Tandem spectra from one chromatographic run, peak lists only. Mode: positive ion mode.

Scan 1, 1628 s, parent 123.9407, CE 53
peak(77.0913, 100); peak(91.9993, 37); peak(92.0053, 63)

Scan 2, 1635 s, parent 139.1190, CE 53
peak(92.1103, 100); peak(121.0397, 25)

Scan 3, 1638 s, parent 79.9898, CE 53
peak(50.3642, 82); peak(53.0023, 93); peak(58.4669, 78); peak(63.8082, 100)

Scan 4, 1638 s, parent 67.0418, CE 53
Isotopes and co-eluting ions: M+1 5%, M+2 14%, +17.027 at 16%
peak(54.1420, 95); peak(56.1585, 97); peak(65.1214, 100)

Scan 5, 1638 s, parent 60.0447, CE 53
peak(60.0448, 6); peak(60.0560, 1); peak(60.0812, 100)

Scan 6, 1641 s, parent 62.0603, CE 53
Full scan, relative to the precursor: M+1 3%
peak(50.8890, 5); peak(62.0604, 100)

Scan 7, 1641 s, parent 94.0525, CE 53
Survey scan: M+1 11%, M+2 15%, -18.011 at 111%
peak(52.0185, 100); peak(53.0263, 77)

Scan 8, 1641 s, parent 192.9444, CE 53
peak(66.9467, 28); peak(91.0643, 28); peak(92.0033, 35); peak(108.9042, 39); peak(152.0655, 100)

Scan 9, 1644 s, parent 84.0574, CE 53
peak(53.0025, 37); peak(56.0499, 100)

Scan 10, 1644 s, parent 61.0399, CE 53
peak(55.8658, 11); peak(58.1802, 9); peak(61.0399, 100)

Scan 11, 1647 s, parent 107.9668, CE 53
peak(62.9998, 100); peak(70.0658, 18); peak(72.0810, 42); peak(80.0265, 24)

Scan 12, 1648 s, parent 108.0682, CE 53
peak(62.9998, 100); peak(66.9181, 26); peak(72.0808, 54); peak(92.0048, 63)

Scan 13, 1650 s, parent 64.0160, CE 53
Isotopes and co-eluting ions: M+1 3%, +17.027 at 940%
peak(60.3987, 30); peak(64.0187, 100)

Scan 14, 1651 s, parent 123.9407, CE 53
peak(59.0680, 24); peak(77.0914, 100); peak(79.9089, 16); peak(79.9225, 17); peak(81.0530, 24); peak(99.9508, 20); peak(109.0517, 17)

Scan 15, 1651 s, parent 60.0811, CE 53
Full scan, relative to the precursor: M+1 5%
peak(60.0447, 7); peak(60.0811, 100)

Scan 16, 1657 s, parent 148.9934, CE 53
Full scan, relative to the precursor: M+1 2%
peak(53.8378, 67); peak(54.1494, 65); peak(67.4342, 84); peak(68.6764, 83); peak(92.0033, 88); peak(108.0579, 100)

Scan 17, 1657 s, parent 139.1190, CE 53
peak(61.0245, 12); peak(71.9425, 11); peak(92.1103, 100); peak(107.0389, 15); peak(111.1501, 13); peak(121.0400, 33)

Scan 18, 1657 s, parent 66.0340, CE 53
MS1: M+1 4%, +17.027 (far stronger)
peak(51.4695, 2); peak(61.9910, 3); peak(66.0340, 100)

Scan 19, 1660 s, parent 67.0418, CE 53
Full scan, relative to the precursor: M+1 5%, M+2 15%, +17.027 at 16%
peak(51.5455, 77); peak(51.6073, 75); peak(56.2158, 100); peak(60.2669, 100)

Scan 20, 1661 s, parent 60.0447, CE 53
peak(60.0447, 8); peak(60.0811, 100)

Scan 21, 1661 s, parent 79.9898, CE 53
peak(75.1428, 100)

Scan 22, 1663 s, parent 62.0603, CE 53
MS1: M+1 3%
peak(61.1395, 5); peak(62.0604, 100)

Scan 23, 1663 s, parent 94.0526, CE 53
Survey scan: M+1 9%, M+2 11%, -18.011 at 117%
peak(52.0186, 100); peak(67.0419, 47); peak(94.0524, 73)

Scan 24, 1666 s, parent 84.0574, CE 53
peak(53.0025, 79); peak(56.0499, 100); peak(75.0719, 60); peak(84.0557, 62)

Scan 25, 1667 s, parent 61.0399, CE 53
peak(54.0876, 9); peak(54.3434, 9); peak(61.0400, 100)

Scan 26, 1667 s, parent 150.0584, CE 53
peak(56.0499, 100); peak(61.0109, 88); peak(92.0035, 27); peak(104.0530, 63); peak(133.0318, 36); peak(147.1495, 21)

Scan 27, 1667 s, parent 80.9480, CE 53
peak(53.9979, 42); peak(54.0343, 100); peak(67.0293, 2)

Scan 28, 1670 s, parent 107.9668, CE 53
peak(62.9100, 18); peak(63.0000, 100)

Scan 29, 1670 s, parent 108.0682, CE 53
peak(60.0236, 18); peak(62.9969, 16); peak(62.9998, 100); peak(72.0807, 22); peak(92.0039, 31)

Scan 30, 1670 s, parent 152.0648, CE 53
peak(95.0603, 25); peak(106.0654, 11); peak(111.0382, 7); peak(113.8472, 7); peak(125.0549, 7); peak(139.0430, 7); peak(152.0651, 100)

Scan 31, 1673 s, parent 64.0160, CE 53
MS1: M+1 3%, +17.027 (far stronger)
peak(56.9087, 46); peak(62.3336, 37); peak(64.0184, 100)

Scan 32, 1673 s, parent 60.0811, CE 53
peak(60.0447, 8); peak(60.0811, 100)

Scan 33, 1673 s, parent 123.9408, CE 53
peak(59.0680, 32); peak(66.9841, 18); peak(77.0915, 84); peak(92.0025, 100)

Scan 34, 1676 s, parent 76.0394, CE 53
peak(58.0655, 100)

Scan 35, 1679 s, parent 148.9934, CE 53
peak(50.7095, 57); peak(56.4323, 56); peak(60.1355, 51); peak(64.2095, 54); peak(104.5587, 73); peak(107.9672, 100); peak(135.2936, 71); peak(145.9857, 75)

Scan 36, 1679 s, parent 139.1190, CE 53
peak(92.1104, 100); peak(93.0446, 16); peak(100.8995, 14); peak(102.9703, 15); peak(113.9635, 18); peak(139.1221, 16)

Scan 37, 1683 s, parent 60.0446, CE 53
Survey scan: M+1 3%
peak(60.0447, 11); peak(60.0811, 100)

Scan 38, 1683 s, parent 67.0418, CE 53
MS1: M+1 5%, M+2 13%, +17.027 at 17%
peak(52.0089, 100)

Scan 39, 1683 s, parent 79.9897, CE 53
peak(50.4186, 92); peak(53.4807, 86); peak(61.0386, 100); peak(62.2944, 85); peak(67.0940, 87)

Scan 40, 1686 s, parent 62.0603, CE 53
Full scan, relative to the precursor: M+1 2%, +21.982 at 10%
peak(50.0579, 4); peak(50.5308, 4); peak(50.8092, 4); peak(52.4650, 5); peak(53.3715, 4); peak(56.5013, 4); peak(57.1106, 4); peak(57.6125, 5); peak(58.0474, 5); peak(58.5707, 5); peak(58.6406, 5); peak(59.9659, 4); peak(60.5302, 5); peak(62.0604, 100)

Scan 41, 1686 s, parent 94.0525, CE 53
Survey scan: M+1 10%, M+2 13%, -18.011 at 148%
peak(52.0186, 100); peak(89.1018, 42); peak(94.0522, 63)

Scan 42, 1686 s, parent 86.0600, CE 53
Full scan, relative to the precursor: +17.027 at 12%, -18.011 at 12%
peak(58.0654, 27); peak(86.0601, 100)

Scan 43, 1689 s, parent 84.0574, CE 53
peak(53.0023, 42); peak(53.9596, 33); peak(56.0498, 100)

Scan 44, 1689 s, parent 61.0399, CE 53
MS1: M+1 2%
peak(50.5230, 7); peak(58.0020, 8); peak(58.1595, 7); peak(59.0046, 7); peak(61.0400, 100)

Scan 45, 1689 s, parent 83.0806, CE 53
peak(59.1235, 75); peak(75.6695, 89); peak(78.9515, 100)

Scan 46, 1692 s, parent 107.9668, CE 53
peak(55.9930, 13); peak(62.9998, 100); peak(72.0810, 16)

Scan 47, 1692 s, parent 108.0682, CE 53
peak(62.9999, 100); peak(92.0026, 57)

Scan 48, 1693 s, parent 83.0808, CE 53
peak(50.7534, 70); peak(68.1159, 78); peak(69.0805, 75); peak(72.9948, 86); peak(74.8738, 100)

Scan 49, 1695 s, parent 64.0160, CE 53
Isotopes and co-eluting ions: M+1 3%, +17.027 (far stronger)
peak(50.7233, 51); peak(53.1230, 49); peak(54.3219, 51); peak(61.0262, 69); peak(64.0183, 100)

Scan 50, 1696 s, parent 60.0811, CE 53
peak(60.0447, 10); peak(60.0811, 100)

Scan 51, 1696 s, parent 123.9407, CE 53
peak(58.9432, 17); peak(59.0679, 36); peak(77.0912, 100); peak(79.0546, 23); peak(112.0269, 20)

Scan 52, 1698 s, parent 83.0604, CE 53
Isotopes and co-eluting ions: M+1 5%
peak(71.0355, 77); peak(83.0610, 100)

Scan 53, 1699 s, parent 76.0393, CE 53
peak(57.5013, 7); peak(58.0655, 100); peak(76.0395, 9)

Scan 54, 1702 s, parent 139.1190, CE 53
peak(66.9956, 14); peak(92.0036, 19); peak(92.1104, 100); peak(93.0451, 18); peak(117.9329, 19); peak(121.0400, 62)

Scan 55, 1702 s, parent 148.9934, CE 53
peak(51.6432, 52); peak(57.6816, 53); peak(67.6648, 58); peak(107.9675, 100)

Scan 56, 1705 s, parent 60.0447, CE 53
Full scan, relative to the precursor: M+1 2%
peak(60.0448, 11); peak(60.0812, 100)

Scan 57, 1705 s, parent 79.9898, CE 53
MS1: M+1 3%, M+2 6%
peak(54.6263, 100); peak(65.6598, 95); peak(69.2245, 94); peak(71.7311, 91)

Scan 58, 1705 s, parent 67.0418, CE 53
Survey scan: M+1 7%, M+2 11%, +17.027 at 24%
peak(50.0400, 74); peak(53.5621, 80); peak(54.8482, 83); peak(56.8088, 90); peak(63.1842, 100)

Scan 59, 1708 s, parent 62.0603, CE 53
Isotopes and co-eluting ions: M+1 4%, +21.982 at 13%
peak(51.0361, 5); peak(62.0604, 100)

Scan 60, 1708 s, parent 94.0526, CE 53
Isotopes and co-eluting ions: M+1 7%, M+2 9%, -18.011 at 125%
peak(52.0186, 100); peak(92.0037, 42); peak(94.0529, 57)

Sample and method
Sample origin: Mus musculus
MS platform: Thermo Q Exactive Orbitrap
Preparation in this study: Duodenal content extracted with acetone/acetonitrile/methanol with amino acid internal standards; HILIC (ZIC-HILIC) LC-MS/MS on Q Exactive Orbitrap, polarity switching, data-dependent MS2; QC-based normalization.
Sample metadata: time: 4 h after injection; material: duodenum intestinal content; treatment: vehicle (saline); treatment group: Vehicle; sample source: Intestinal content
Data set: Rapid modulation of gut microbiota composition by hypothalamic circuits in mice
